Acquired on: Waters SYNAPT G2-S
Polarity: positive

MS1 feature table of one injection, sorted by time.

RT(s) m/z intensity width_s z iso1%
575 962.732 8.8e2 6 - -
576 510.436 3.1e3 4 - -
576 466.410 1.3e3 4 - -
576 385.235 1.0e3 4 - -
577 405.357 2.3e3 5 - -
577 667.478 1.9e3 3 - -
577 776.619 1.4e3 7 1 57
577 689.492 1.4e3 5 1 44
577 383.314 1.0e3 4 - -
577 449.383 9.8e2 4 - -
577 339.288 5.1e2 5 - -
577 371.164 4.9e2 9 - -
577 714.590 4.6e2 14 - -
577 732.595 4.3e2 23 1 68
578 645.463 2.4e3 4 - -
578 753.532 4.6e2 12 - -
578 473.309 4.5e2 22 - -
579 623.452 2.9e3 6 - -
579 402.357 5.2e2 36 - -
579 539.373 5.2e2 26 - -
580 601.437 3.8e3 5 - -
580 387.137 5.0e2 10 - -
580 658.506 4.2e2 25 - -
581 579.426 3.2e3 5 - -
581 557.411 3.2e3 4 - -
581 782.593 5.3e2 21 - -
582 535.398 3.3e3 7 - -
582 441.296 8.7e2 40 1 34
582 845.699 5.1e2 13 - -
582 614.483 5.1e2 26 - -
582 858.701 4.3e2 38 - -
582 826.624 4.3e2 25 - -
584 513.887 1.7e3 6 - -
584 493.349 9.7e2 7 1 28
585 491.373 1.9e3 7 - -
585 822.750 6.0e2 16 - -
585 820.640 5.7e2 6 - -
585 816.599 5.6e2 8 - -
585 483.360 5.0e2 6 - -
586 772.576 5.8e2 9 1 44
586 570.457 5.8e2 11 - -
587 688.484 2.1e3 11 - -
587 519.404 8.6e2 7 2 85
587 1020.780 4.3e2 4 - -
588 510.890 6.6e2 4 2 50
589 788.609 2.3e3 6 1 43
589 684.524 7.2e2 7 - -
589 728.549 6.4e2 11 1 45
589 640.499 4.3e2 7 - -
590 744.581 2.0e3 3 1 58
591 700.559 1.8e3 5 - -
591 601.432 6.9e2 6 - -
591 593.343 5.8e2 9 - -
591 577.371 5.2e2 8 - -
593 612.503 2.5e3 3 - -
593 656.537 8.1e2 6 - -
593 453.441 6.2e2 5 - -
593 556.396 4.5e2 6 - -
594 568.478 2.2e3 3 - -
594 406.328 9.7e2 4 - -
594 507.363 5.7e2 8 - -
594 522.596 5.2e2 20 - -
594 793.602 4.5e2 13 - -
594 512.378 4.2e2 29 - -
595 524.451 2.2e3 3 - -
596 375.347 1.0e3 4 - -
596 258.279 4.8e2 60 - -
597 149.024 2.2e3 4 - -
599 792.596 7.2e2 15 - -
599 539.910 6.2e2 7 2 69
599 831.683 5.7e2 12 - -
599 495.306 5.0e2 13 - -
600 548.424 1.5e3 8 2 61
600 584.472 8.8e2 8 - -
600 514.535 8.2e2 5 - -
600 628.499 5.3e2 10 - -
600 782.597 4.4e2 23 - -
601 540.445 9.2e2 9 1 32
602 565.385 1.5e3 25 1 30
602 496.421 6.6e2 5 - -
602 675.518 6.4e2 3 - -
602 839.284 5.5e2 7 - -
602 815.706 5.3e2 16 - -
602 705.503 5.2e2 25 - -
602 827.705 4.9e2 11 - -
602 841.664 4.5e2 21 1 52
602 689.529 4.2e2 10 - -
603 549.409 8.9e2 10 - -
603 793.590 6.3e2 3 - -
603 801.690 4.9e2 7 1 49
603 810.747 4.5e2 5 - -
603 871.713 4.4e2 16 - -
603 663.454 4.4e2 10 - -
604 621.367 5.5e2 5 - -
604 610.489 5.2e2 3 - -
605 533.315 4.5e2 6 - -
606 311.294 8.4e2 4 - -
606 605.402 5.5e2 9 - -
607 621.376 5.8e2 7 - -
608 689.485 5.3e2 48 - -
